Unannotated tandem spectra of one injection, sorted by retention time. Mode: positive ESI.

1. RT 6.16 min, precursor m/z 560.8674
mz,intensity
552.907,9
551.945,23
544.065,31
543.257,100
542.259,25
531.173,19
530.076,11
525.269,15
519.947,11
518.815,6
517.228,10
515.308,5
501.085,6
499.318,5
489.248,11
466.968,17
460.145,7
449.144,6
447.048,26
424.916,7
417.058,10
158.886,91

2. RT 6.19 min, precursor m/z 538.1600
mz,intensity
522.911,18
521.913,37
520.020,18
472.872,12
460.946,42
417.031,67
378.884,64
361.022,15
360.874,22
346.971,40
344.973,18
301.056,100
300.060,46
299.059,90
283.046,64
282.049,26
281.049,68
223.064,15
221.081,14
167.054,27
151.040,22
149.043,89

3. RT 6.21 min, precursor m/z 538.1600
mz,intensity
528.997,5
521.822,12
521.105,100
520.141,26
519.391,5
514.878,5
505.107,28
504.461,4
497.920,14
496.832,36
495.947,4
477.869,21
283.015,11
282.111,3
281.011,6

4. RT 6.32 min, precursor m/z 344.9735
mz,intensity
328.990,12
328.142,14
327.113,100
326.124,19
317.214,4
315.121,4
301.236,8
275.190,3
273.046,3
250.859,12
231.121,3
155.128,3
116.143,3

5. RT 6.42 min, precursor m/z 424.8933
mz,intensity
415.826,7
408.190,11
407.178,42
406.184,21
395.158,5
389.108,6
383.922,7
365.137,3
330.865,8
310.997,7
310.116,4
158.876,100

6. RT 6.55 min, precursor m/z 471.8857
mz,intensity
463.703,5
462.802,18
455.265,15
454.400,74
453.257,31
442.338,9
441.133,17
437.172,4
435.483,4
430.673,5
428.272,3
412.209,4
411.384,6
402.149,4
396.010,5
377.929,34
358.038,100
357.059,54
356.254,5
337.962,6
337.001,5
269.771,5

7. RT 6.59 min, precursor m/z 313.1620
mz,intensity
296.167,4
295.072,43
271.125,3
255.098,18
237.121,3
195.101,100

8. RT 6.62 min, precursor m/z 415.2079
mz,intensity
406.082,4
398.103,7
397.105,21
295.085,26
279.055,3
277.046,7
133.059,4
127.023,6
119.017,100
91.075,3

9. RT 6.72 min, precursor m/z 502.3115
mz,intensity
494.422,8
493.760,48
490.938,6
486.007,15
485.214,100
484.225,87
480.433,8
478.905,8
472.277,10
467.238,13
461.869,29
460.901,36
459.346,10
458.230,7
449.138,10
415.290,6
409.121,7
407.866,6
397.315,13
389.003,6
388.089,15
361.247,56

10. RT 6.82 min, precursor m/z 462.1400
mz,intensity
453.877,8
452.846,8
445.935,6
445.104,100
444.147,70
438.992,3
432.294,7
427.155,30
426.227,3
420.943,18
416.296,6
402.207,4
367.957,8
348.092,5

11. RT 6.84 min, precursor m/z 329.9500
mz,intensity
321.055,7
313.111,77
312.108,100
311.193,70
306.945,5
302.154,5
301.181,4
295.217,4
293.237,6
289.006,38
286.172,5
284.119,9
269.150,5
254.058,8
253.050,4
252.081,6
229.169,9
228.270,4
225.213,4
215.055,5
187.140,3
163.048,4

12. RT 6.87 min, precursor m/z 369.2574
mz,intensity
353.181,4
352.188,22
351.207,65
341.074,5
337.221,4
333.307,7
327.147,18
325.127,6
323.170,6
309.091,7
299.157,96
293.234,6
281.059,10
277.218,6
275.263,7
256.041,7
255.142,100
247.190,9
241.110,8
209.068,25
195.075,21
165.025,20

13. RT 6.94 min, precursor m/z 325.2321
mz,intensity
308.250,10
307.150,18
290.226,7
279.146,8
255.122,100
233.160,5
211.112,36
209.061,8
165.046,7

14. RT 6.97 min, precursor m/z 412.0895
mz,intensity
403.911,17
402.994,10
395.146,84
394.231,100
393.259,19
384.259,6
377.260,10
370.976,7
370.142,9
369.181,9
368.138,6
367.236,5
366.297,8
352.267,7
350.261,5
348.275,6
337.294,7
330.066,10
325.136,5
323.164,24
298.152,12
227.054,24

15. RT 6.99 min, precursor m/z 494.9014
mz,intensity
486.666,5
477.976,24
477.244,22
476.339,20
471.870,13
459.177,3
453.874,100
400.909,3

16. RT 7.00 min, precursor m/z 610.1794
mz,intensity
425.321,3
418.992,7
415.032,8
400.980,8
355.066,100
344.974,5
299.059,21
285.007,34
281.049,12
239.092,15
225.041,4
221.082,27
167.054,4
149.043,14
91.057,5

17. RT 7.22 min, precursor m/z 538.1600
mz,intensity
529.164,4
522.986,3
521.813,9
521.109,100
520.175,37
519.319,6
505.093,28
503.270,3
497.821,4
496.785,14
477.825,5
283.023,11
282.025,5
281.014,7

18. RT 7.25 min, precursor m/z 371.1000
mz,intensity
362.372,7
355.095,100
354.428,12
353.192,42
352.386,4
335.233,4
327.116,5
325.260,4
301.081,5
300.182,6
299.210,3
268.226,4
259.165,18
256.129,3
241.218,5
147.082,3

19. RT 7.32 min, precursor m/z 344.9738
mz,intensity
329.059,12
328.150,13
327.120,100
326.131,23
317.140,4
313.338,4
309.245,5
299.204,5
289.192,4
285.157,5

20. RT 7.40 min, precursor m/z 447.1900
mz,intensity
361.023,12
343.014,5
251.159,4
233.149,8
194.858,3
158.962,6
151.073,10
150.062,17
149.059,30
135.080,4
134.067,7
133.064,34
121.091,9
120.088,45
119.085,100

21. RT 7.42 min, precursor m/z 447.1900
mz,intensity
431.090,97
430.166,29
429.169,100
417.209,18
415.288,5
412.162,6
411.166,12
403.240,10
401.235,14
387.081,8
352.869,5
333.165,6
327.122,8
311.185,5
309.140,5
281.124,8
279.120,7
221.181,5
174.945,5
158.981,5
120.083,15
119.055,31

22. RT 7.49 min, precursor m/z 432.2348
mz,intensity
424.170,6
423.376,15
415.181,100
414.193,54
413.497,5
402.185,15
397.226,13
389.243,6
388.275,6
374.163,15
373.197,6
372.138,5
344.066,16
343.090,6
342.368,7
339.053,6
322.873,31
321.910,7
320.890,43
318.922,11
312.314,6
208.985,5

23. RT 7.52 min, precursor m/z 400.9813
mz,intensity
385.944,13
384.234,10
383.209,59
373.215,5
371.214,16
365.224,8
357.217,6
355.257,6
329.137,85
327.143,5
311.188,20
303.312,7
300.152,6
287.183,6
282.238,4
281.235,8
255.139,38
227.128,7
213.222,4
201.052,100
183.106,8
129.064,6

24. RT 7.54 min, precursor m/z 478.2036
mz,intensity
470.007,8
469.122,14
461.906,15
461.146,75
460.113,100
454.897,8
450.263,5
448.176,16
447.256,11
443.130,22
437.858,5
436.832,66
434.251,7
429.350,5
422.213,5
418.206,6
396.028,4
364.048,7
344.211,5
342.382,5
297.007,4
293.113,4

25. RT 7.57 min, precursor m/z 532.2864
mz,intensity
524.361,9
523.325,76
515.232,79
514.172,100
509.987,8
504.219,18
502.204,30
501.306,14
497.272,25
491.862,8
490.677,7
488.145,11
486.197,6
472.297,10
471.378,7
449.022,7
445.228,17
427.274,6
418.000,11
412.074,6
411.074,9
391.321,6

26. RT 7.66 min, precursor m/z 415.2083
mz,intensity
406.043,4
398.133,5
397.156,35
295.082,28
279.112,4
277.064,8
247.058,4
227.033,8
133.003,6
126.975,8
119.018,100

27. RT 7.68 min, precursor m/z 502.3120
mz,intensity
493.927,20
493.150,16
485.276,94
484.227,100
472.310,13
467.230,11
466.293,7
461.977,9
461.035,12
459.263,8
458.179,11
456.165,7
445.226,7
443.278,5
442.321,6
441.262,9
439.122,6
415.169,11
397.344,16
388.110,5
361.250,33
315.245,8

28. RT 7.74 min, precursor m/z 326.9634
mz,intensity
310.069,6
309.129,100
308.235,9
299.256,3
297.133,4
283.114,4
281.142,17
271.181,7
269.102,7
267.163,3
257.165,5
256.227,5
253.178,5
251.004,42
233.099,6
133.131,5

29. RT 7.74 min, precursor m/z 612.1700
mz,intensity
595.935,10
534.961,10
420.994,7
417.030,11
402.976,9
357.065,100
356.067,35
355.066,58
301.055,11
300.063,6
299.059,15
287.002,19
286.007,16
285.007,24
283.047,12
282.055,7
281.048,8
239.094,13
222.081,6
221.082,28
167.054,6
149.043,21

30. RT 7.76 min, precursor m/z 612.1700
mz,intensity
603.992,9
603.187,13
600.780,12
595.939,17
595.107,97
594.179,69
590.451,7
584.234,7
579.126,13
577.171,69
575.615,5
570.767,14
568.306,7
499.115,6
498.227,5
429.136,6
427.394,7
373.110,6
357.032,100
356.014,45
355.026,67
281.138,9

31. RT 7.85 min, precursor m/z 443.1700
mz,intensity
434.996,5
434.317,10
426.211,15
425.187,100
424.314,5
415.177,6
413.203,44
407.263,6
401.857,6
397.097,12
383.234,12
329.220,5
323.080,5
309.020,15
297.232,7
295.113,4
293.065,30
279.065,19
158.954,21
132.971,15
131.085,5
119.034,41

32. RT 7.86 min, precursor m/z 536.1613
mz,intensity
520.913,23
415.033,33
359.025,13
344.973,23
341.014,7
326.963,4
299.059,100
281.049,59
239.093,4
223.062,8
221.082,9
167.054,12
149.043,40

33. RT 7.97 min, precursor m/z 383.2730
mz,intensity
365.141,12
337.169,7
313.102,50
269.111,100
247.096,10
209.020,25
165.001,28

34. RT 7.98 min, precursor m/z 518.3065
mz,intensity
501.069,100
491.087,18
490.101,47
463.088,20
459.246,13
442.180,16
357.229,13
340.281,10
315.106,50
262.145,11
186.008,12
169.076,11
119.085,23

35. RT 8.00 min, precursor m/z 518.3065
mz,intensity
509.557,55
507.273,17
502.197,14
501.219,100
500.259,86
496.155,14
488.358,26
483.275,47
482.286,9
477.890,21
476.843,17
475.415,11
474.383,16
472.336,10
465.323,7
458.279,9
456.343,8
455.292,13
445.210,9
442.252,44
431.284,30
377.342,13

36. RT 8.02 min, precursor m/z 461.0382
mz,intensity
444.080,100
443.345,53
442.140,4
431.219,6
425.324,3
417.239,4
415.198,5
401.208,4

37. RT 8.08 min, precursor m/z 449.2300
mz,intensity
441.364,7
440.449,20
433.162,19
432.211,100
431.218,83
419.269,8
414.200,10
413.170,10
407.048,3
405.270,4
404.231,5
403.260,9
393.102,57
391.071,4
389.299,7
379.238,4
377.156,5
351.373,4
335.013,6
315.072,17
313.118,4
282.101,3

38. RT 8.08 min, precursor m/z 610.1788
mz,intensity
418.992,6
415.032,8
400.984,6
355.066,100
344.973,5
299.059,19
285.007,37
281.049,15
239.093,13
221.082,26
167.054,4
149.043,14
91.057,5

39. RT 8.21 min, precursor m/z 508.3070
mz,intensity
491.271,100
490.264,41
486.227,3
480.237,6
473.211,14
472.301,3
467.351,3
465.182,36
464.210,4
462.241,5
452.228,7
437.335,5
421.270,11
419.194,7
401.242,8
367.300,5
270.168,24
226.216,3

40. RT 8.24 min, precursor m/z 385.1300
mz,intensity
367.173,8
314.154,6
302.994,100
270.122,10
269.139,6
220.906,10
165.020,3

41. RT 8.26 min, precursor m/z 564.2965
mz,intensity
555.999,7
554.994,5
547.282,100
546.399,23
529.280,28
520.235,4
477.312,4

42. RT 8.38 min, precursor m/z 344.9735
mz,intensity
328.971,10
328.153,15
327.161,100
326.181,16
317.163,6
315.073,5
313.263,3
309.215,5
301.093,4
299.193,8
288.891,6
285.166,4
241.155,7
217.036,8
173.103,19
155.016,14

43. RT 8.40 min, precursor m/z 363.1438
mz,intensity
346.119,16
345.096,100
335.161,6
333.218,4
331.149,4
328.891,6
327.071,33
320.158,3
319.153,8
317.195,11
307.055,68
299.203,4
293.112,9
291.184,3
265.145,4
251.101,3
247.047,20
233.159,3
195.153,3
148.961,5

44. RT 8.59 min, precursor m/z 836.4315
mz,intensity
819.426,100
818.375,21
801.419,20
749.641,4
748.695,3
651.555,71
517.294,5

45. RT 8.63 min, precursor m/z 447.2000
mz,intensity
438.482,4
431.049,9
430.152,8
429.196,16
413.163,13
327.046,20
309.044,7
295.052,8
279.059,19
277.040,4
253.057,4
251.090,7
165.001,3
151.008,32
132.983,11
126.982,4
121.009,4
119.028,100
106.025,4

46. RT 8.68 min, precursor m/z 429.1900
mz,intensity
411.205,19
341.001,14
318.904,5
279.110,5
119.056,100

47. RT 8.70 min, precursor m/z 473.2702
mz,intensity
455.257,52
401.812,4
401.195,100
329.109,3
327.190,10
273.119,46
255.126,41
201.047,41
183.051,5

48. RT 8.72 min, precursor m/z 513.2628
mz,intensity
504.905,30
504.036,21
496.182,48
495.272,100
494.453,14
484.417,6
483.303,25
478.294,10
477.370,10
471.702,6
469.197,14
467.405,11
457.387,17
453.302,11
443.285,5
442.342,8
441.267,38
437.288,6
413.247,9
295.228,23
240.958,10
235.178,9

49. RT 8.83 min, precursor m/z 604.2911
mz,intensity
587.277,52
586.390,16
569.241,100
543.276,7
531.190,15
525.278,5
513.207,51
497.231,4
493.305,5
487.256,4
485.170,11
469.223,8
467.271,4
265.224,3

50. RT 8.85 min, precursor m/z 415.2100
mz,intensity
398.148,78
397.212,33
326.978,4
295.055,30
279.116,4
277.019,9
230.048,21
229.031,16
227.089,3
210.041,8
209.044,9
133.011,6
126.959,7
119.048,100
91.033,3

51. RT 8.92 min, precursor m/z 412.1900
mz,intensity
227.082,100
209.116,30
135.079,13

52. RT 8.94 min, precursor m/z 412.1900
mz,intensity
395.163,100
394.269,5
227.058,59
209.130,17

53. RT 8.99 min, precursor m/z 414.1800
mz,intensity
229.079,100
228.085,5
227.082,4
209.116,28
135.079,12

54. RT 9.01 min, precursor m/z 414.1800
mz,intensity
397.151,100
396.340,8
229.071,76
228.086,5
227.063,3
209.094,19

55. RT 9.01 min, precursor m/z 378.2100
mz,intensity
333.239,10
332.224,10
331.220,32
308.189,10
307.184,21
301.214,6
296.188,18
295.185,100
251.159,15
250.146,12
249.143,50
234.151,5
233.148,16
219.132,6
219.056,5
211.120,7
210.118,8
209.112,19
192.109,7
165.087,17
163.071,7
151.071,7

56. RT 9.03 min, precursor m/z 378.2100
mz,intensity
361.166,19
360.168,9
343.157,17
307.175,4
211.101,90
210.078,100
209.070,63
193.081,11
192.073,14
191.065,10
175.045,5
174.052,7
173.046,6

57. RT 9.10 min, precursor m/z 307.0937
mz,intensity
307.091,100
298.147,3
290.207,11
289.141,80
279.120,13
271.168,11
265.278,7
263.229,6
261.212,16
251.034,55
249.107,8
243.248,7
241.206,5
237.188,11
233.055,27
231.216,3
225.157,4
213.039,31
209.101,4
163.050,3
133.089,6
120.992,39

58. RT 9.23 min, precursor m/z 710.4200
mz,intensity
693.425,100
692.574,7
675.366,4
621.322,32
620.362,7
603.342,28
602.376,6
549.289,11
548.271,5
531.265,7
530.251,3

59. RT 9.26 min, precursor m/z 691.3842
mz,intensity
682.821,14
675.098,7
674.318,43
673.327,100
672.150,8
656.416,25
655.285,11
647.294,14
645.307,6
635.325,5
619.255,14
616.949,6
601.389,31
600.323,6
572.273,6
547.250,10
529.244,13
523.410,7
506.516,7
449.358,6
419.214,6
346.224,5

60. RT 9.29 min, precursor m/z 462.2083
mz,intensity
453.293,7
446.009,3
445.165,100
444.214,63
434.176,3
431.218,10
427.257,12
426.178,4
418.139,6
416.247,4
406.221,4
376.155,16
375.267,9
374.127,4
369.233,3
358.322,3
290.055,4
289.093,3

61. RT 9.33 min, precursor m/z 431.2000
mz,intensity
414.217,5
413.228,28
412.230,6
343.176,6
325.205,4
320.940,6
320.165,7
319.061,8
311.128,23
295.112,20
293.103,5
281.163,19
280.141,7
279.150,7
277.104,4
267.143,15
149.047,4
135.058,100
133.054,7
127.022,8
120.063,6
119.072,100

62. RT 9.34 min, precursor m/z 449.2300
mz,intensity
432.217,19
431.218,12
414.186,78
413.164,24
396.172,14
395.178,4
393.061,50
342.152,4
324.138,9
323.148,4
306.116,6
282.106,96
281.107,100
264.118,6
263.078,7
209.047,4
192.051,36
191.054,53
174.035,13
173.036,21
146.987,13
135.000,7

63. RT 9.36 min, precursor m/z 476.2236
mz,intensity
459.824,3
459.186,100
458.379,13
441.191,16
420.242,7
399.159,6
382.159,12
339.050,5
324.094,3
265.041,4
135.009,8
119.043,13

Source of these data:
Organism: Homo sapiens
Acquired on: LTQ Orbitrap Velos
Preparation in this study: Lipids extracted from infected cells; LC-MS on LTQ Orbitrap Velos in positive ionization mode.
Strain: 2B4
Method: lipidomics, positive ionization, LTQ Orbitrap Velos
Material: cells
Treatment: icSARS-CoV delta ORF6 mutant infection
Time: 24 h post-infection
Dose: MOI 5
Title: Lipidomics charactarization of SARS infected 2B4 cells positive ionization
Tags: proteomics
